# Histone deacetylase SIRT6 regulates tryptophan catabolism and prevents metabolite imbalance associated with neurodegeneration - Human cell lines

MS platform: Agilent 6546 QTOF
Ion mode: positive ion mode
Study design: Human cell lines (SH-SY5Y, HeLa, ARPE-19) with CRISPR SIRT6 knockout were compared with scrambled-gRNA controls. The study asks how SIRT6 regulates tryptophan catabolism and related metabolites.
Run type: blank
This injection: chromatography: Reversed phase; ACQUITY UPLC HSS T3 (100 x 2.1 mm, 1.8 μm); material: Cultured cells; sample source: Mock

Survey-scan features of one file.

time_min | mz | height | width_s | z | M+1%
11.39 | 283.093 | 3.3e4 | 6 | - | -
11.39 | 261.111 | 2.8e4 | 6 | - | -
11.39 | 278.138 | 2.5e4 | 6 | - | -
11.41 | 198.185 | 6.6e4 | 5 | - | -
11.41 | 157.122 | 2.5e4 | 5 | - | -
11.41 | 808.929 | 1.5e4 | 144 | - | -
11.41 | 802.474 | 1.4e4 | 43 | - | -
11.41 | 992.500 | 9.1e3 | 117 | - | -
11.43 | 879.967 | 3.7e4 | 78 | - | -
11.43 | 227.164 | 1.9e4 | 5 | - | -
11.43 | 826.061 | 1.8e4 | 135 | - | -
11.43 | 931.988 | 1.2e4 | 185 | 2 | 74
11.43 | 765.369 | 1.2e4 | 159 | 1 | 64
11.45 | 763.703 | 1.4e4 | 101 | - | -
11.45 | 793.944 | 1.3e4 | 113 | - | -
11.45 | 938.996 | 1.0e4 | 43 | - | -
11.45 | 958.467 | 9.4e3 | 74 | - | -
11.45 | 754.336 | 9.2e3 | 113 | - | -
11.47 | 158.154 | 4.8e4 | 6 | - | -
11.47 | 532.294 | 3.9e4 | 120 | - | -
11.47 | 170.154 | 3.6e4 | 5 | - | -
11.47 | 294.203 | 3.1e4 | 5 | - | -
11.47 | 411.318 | 2.5e4 | 4 | - | -
11.47 | 310.214 | 2.3e4 | 5 | - | -
11.47 | 890.963 | 2.2e4 | 143 | - | -
11.47 | 977.970 | 1.5e4 | 139 | - | -
11.47 | 614.334 | 1.5e4 | 118 | - | -
11.47 | 770.700 | 1.3e4 | 61 | - | -
11.49 | 255.159 | 4.3e4 | 6 | - | -
11.49 | 938.965 | 1.3e4 | 81 | 2 | 59
11.49 | 777.424 | 1.1e4 | 108 | - | -
11.52 | 798.942 | 5.7e4 | 125 | - | -
11.52 | 875.730 | 4.7e4 | 124 | - | -
11.52 | 265.140 | 3.7e4 | 5 | - | -
11.52 | 454.154 | 3.1e4 | 164 | - | -
11.52 | 243.158 | 1.9e4 | 6 | - | -
11.52 | 526.291 | 1.7e4 | 133 | - | -
11.52 | 825.388 | 1.0e4 | 145 | - | -
11.52 | 704.666 | 1.0e4 | 69 | - | -
11.52 | 473.817 | 1.0e4 | 16 | - | -
11.54 | 532.629 | 3.0e4 | 117 | 3 | 56
11.54 | 933.507 | 2.7e4 | 179 | - | -
11.54 | 799.444 | 2.6e4 | 127 | - | -
11.54 | 745.249 | 2.5e4 | 180 | 1 | 40
11.56 | 645.658 | 2.2e4 | 125 | - | -
11.56 | 315.213 | 1.4e4 | 5 | - | -
11.56 | 772.378 | 1.2e4 | 117 | - | -
11.58 | 266.172 | 5.9e4 | 5 | - | -
11.60 | 355.245 | 5.1e4 | 5 | - | -
11.60 | 333.263 | 4.3e4 | 5 | - | -
11.60 | 588.980 | 2.1e4 | 132 | - | -
11.60 | 809.430 | 1.4e4 | 130 | - | -
11.60 | 921.495 | 1.3e4 | 177 | - | -
11.60 | 645.992 | 1.2e4 | 125 | - | -
11.60 | 693.419 | 1.0e4 | 182 | - | -
11.60 | 898.979 | 9.3e3 | 63 | - | -
11.62 | 526.625 | 1.4e4 | 120 | - | -
11.62 | 978.472 | 1.3e4 | 159 | - | -
11.62 | 348.070 | 1.3e4 | 184 | - | -
11.62 | 149.988 | 9.7e3 | 148 | - | -
11.64 | 225.196 | 5.0e4 | 4 | - | -
11.64 | 801.451 | 3.8e4 | 218 | - | -
11.64 | 770.701 | 1.2e4 | 74 | 3 | 122
11.64 | 805.444 | 1.0e4 | 101 | - | -
11.64 | 697.402 | 9.4e3 | 81 | - | -
11.66 | 251.125 | 2.8e4 | 5 | - | -
11.66 | 891.465 | 2.1e4 | 122 | - | -
11.66 | 818.454 | 1.1e4 | 124 | - | -
11.66 | 905.979 | 9.5e3 | 145 | - | -
11.68 | 704.356 | 2.0e4 | 157 | - | -
11.68 | 810.944 | 2.0e4 | 173 | - | -
11.68 | 407.165 | 1.9e4 | 197 | - | -
11.68 | 241.191 | 1.5e4 | 5 | - | -
11.68 | 777.926 | 9.2e3 | 76 | - | -
11.70 | 249.206 | 7.4e4 | 6 | 1 | 15
11.70 | 239.164 | 4.4e4 | 6 | - | -
11.70 | 266.232 | 2.7e4 | 6 | - | -
11.70 | 934.009 | 2.5e4 | 189 | - | -
11.70 | 294.263 | 2.4e4 | 6 | - | -
11.70 | 594.312 | 1.1e4 | 124 | - | -
11.70 | 704.330 | 9.3e3 | 45 | - | -
11.72 | 920.495 | 5.8e4 | 175 | - | -
11.72 | 300.216 | 5.6e4 | 5 | - | -
11.72 | 277.140 | 3.6e4 | 5 | - | -
11.72 | 342.372 | 1.1e4 | 8 | - | -
11.72 | 772.713 | 1.0e4 | 80 | - | -
11.75 | 172.169 | 4.8e4 | 6 | - | -
11.75 | 800.949 | 4.7e4 | 85 | - | -
11.75 | 891.970 | 2.4e4 | 148 | 2 | 70
11.75 | 802.972 | 9.9e3 | 74 | - | -
11.77 | 455.383 | 3.2e4 | 5 | - | -
11.77 | 644.989 | 3.2e4 | 122 | - | -
11.77 | 589.314 | 1.8e4 | 148 | - | -
11.77 | 826.730 | 1.6e4 | 133 | - | -
11.77 | 810.439 | 1.6e4 | 158 | - | -
11.77 | 639.318 | 1.4e4 | 100 | - | -
11.77 | 151.111 | 1.0e4 | 49 | - | -
11.79 | 695.675 | 2.5e4 | 124 | - | -
11.79 | 225.148 | 1.4e4 | 5 | - | -
11.81 | 966.979 | 5.8e4 | 133 | 1 | 63
11.81 | 920.996 | 2.8e4 | 178 | - | -
11.81 | 931.486 | 2.1e4 | 229 | - | -
11.81 | 799.945 | 1.1e4 | 168 | - | -
11.83 | 820.958 | 1.4e4 | 174 | - | -
11.83 | 978.974 | 1.0e4 | 115 | - | -
11.83 | 623.008 | 1.0e4 | 129 | - | -
11.85 | 201.185 | 3.6e4 | 9 | - | -
11.85 | 826.397 | 2.3e4 | 148 | - | -
11.85 | 534.962 | 2.0e4 | 162 | - | -
11.85 | 883.969 | 1.4e4 | 148 | - | -
11.85 | 663.683 | 1.0e4 | 104 | - | -
11.87 | 645.323 | 3.2e4 | 133 | - | -
11.87 | 403.138 | 2.9e4 | 5 | - | -
11.87 | 204.086 | 2.9e4 | 184 | - | -
11.87 | 763.368 | 2.2e4 | 137 | - | -
11.87 | 968.484 | 1.9e4 | 142 | - | -
11.87 | 804.943 | 1.3e4 | 203 | - | -
11.87 | 938.997 | 1.0e4 | 59 | - | -
11.89 | 801.944 | 4.8e4 | 180 | - | -
11.89 | 892.978 | 4.2e4 | 137 | - | -
11.89 | 930.984 | 3.1e4 | 213 | - | -
11.89 | 762.700 | 2.8e4 | 122 | - | -
11.89 | 535.632 | 1.3e4 | 164 | - | -
11.89 | 293.105 | 1.0e4 | 84 | - | -
11.89 | 607.661 | 9.7e3 | 142 | - | -
11.89 | 705.359 | 9.2e3 | 119 | - | -
11.91 | 287.243 | 5.5e4 | 5 | 1 | 18
11.91 | 309.225 | 5.3e4 | 5 | - | -
11.91 | 258.206 | 2.5e4 | 8 | - | -
11.91 | 184.169 | 9.3e3 | 6 | - | -
11.93 | 613.330 | 4.3e4 | 153 | 3 | 90
11.93 | 252.195 | 2.1e4 | 5 | - | -
11.93 | 809.937 | 1.9e4 | 162 | - | -
11.93 | 821.460 | 1.3e4 | 192 | - | -
11.93 | 242.211 | 1.0e4 | 10 | - | -
11.93 | 905.476 | 9.2e3 | 123 | - | -
11.93 | 145.049 | 9.1e3 | 108 | - | -
11.95 | 539.209 | 3.7e4 | 5 | - | -
11.95 | 713.701 | 1.3e4 | 169 | 3 | 108
11.95 | 894.485 | 1.2e4 | 152 | - | -
11.95 | 968.985 | 1.0e4 | 119 | - | -
11.95 | 596.324 | 9.9e3 | 58 | - | -
11.97 | 292.102 | 6.3e4 | 179 | - | -
11.97 | 802.444 | 3.8e4 | 178 | - | -
11.97 | 802.473 | 1.8e4 | 80 | - | -
11.97 | 792.951 | 1.7e4 | 89 | - | -
11.97 | 941.975 | 1.7e4 | 216 | - | -
11.97 | 811.447 | 1.5e4 | 158 | - | -
11.97 | 283.094 | 1.5e4 | 10 | - | -
11.97 | 300.289 | 1.4e4 | 13 | - | -
11.97 | 817.952 | 1.3e4 | 99 | - | -
11.97 | 195.993 | 1.1e4 | 180 | - | -
12.00 | 262.143 | 5.1e4 | 5 | - | -
12.00 | 695.008 | 4.1e4 | 118 | 3 | 100
12.02 | 911.489 | 1.8e4 | 175 | - | -
12.02 | 211.169 | 1.5e4 | 5 | - | -
12.02 | 827.065 | 1.0e4 | 128 | - | -
12.02 | 359.253 | 9.2e3 | 8 | - | -
12.04 | 967.481 | 5.9e4 | 137 | - | -
12.04 | 257.128 | 5.6e4 | 5 | - | -
12.04 | 137.132 | 4.2e4 | 5 | - | -
12.04 | 763.035 | 3.1e4 | 129 | - | -
12.04 | 274.091 | 1.9e4 | 160 | - | -
12.04 | 81.070 | 1.5e4 | 5 | - | -
12.04 | 802.973 | 1.1e4 | 59 | - | -
12.06 | 309.203 | 3.8e4 | 6 | - | -
12.06 | 535.297 | 1.8e4 | 165 | - | -
12.06 | 793.453 | 1.4e4 | 98 | - | -
12.06 | 714.370 | 1.0e4 | 134 | - | -
12.08 | 708.900 | 3.0e4 | 163 | - | -
12.08 | 613.999 | 2.5e4 | 152 | - | -
12.08 | 157.122 | 1.9e4 | 5 | - | -
12.08 | 696.009 | 1.4e4 | 118 | - | -
12.08 | 820.389 | 9.1e3 | 40 | - | -
12.10 | 371.326 | 6.6e4 | 5 | - | -
12.10 | 893.481 | 3.4e4 | 150 | - | -
12.10 | 919.689 | 1.4e4 | 188 | - | -
12.12 | 892.661 | 9.9e3 | 177 | - | -
12.14 | 449.148 | 4.7e4 | 9 | 1 | 24
12.14 | 466.174 | 2.2e4 | 11 | - | -
12.14 | 802.944 | 2.0e4 | 180 | 2 | 53
12.14 | 308.221 | 1.9e4 | 8 | - | -
12.14 | 213.148 | 1.6e4 | 5 | - | -
12.14 | 994.517 | 1.4e4 | 144 | 1 | 63
12.14 | 595.990 | 1.4e4 | 109 | - | -
12.14 | 471.129 | 1.0e4 | 8 | - | -
12.16 | 446.310 | 5.0e4 | 5 | - | -
12.16 | 709.402 | 1.7e4 | 165 | - | -
12.18 | 910.486 | 3.0e4 | 172 | - | -
12.18 | 891.657 | 2.4e4 | 169 | - | -
12.18 | 883.468 | 2.2e4 | 158 | - | -
12.18 | 893.982 | 2.0e4 | 119 | - | -
12.18 | 807.954 | 1.0e4 | 134 | - | -
12.18 | 869.452 | 9.8e3 | 73 | - | -
12.20 | 811.951 | 4.7e4 | 173 | - | -
12.20 | 242.284 | 2.6e4 | 10 | - | -
12.20 | 591.378 | 1.2e4 | 159 | - | -
12.20 | 607.326 | 1.1e4 | 150 | - | -
12.20 | 911.990 | 9.2e3 | 143 | - | -
12.23 | 708.398 | 4.2e4 | 165 | - | -
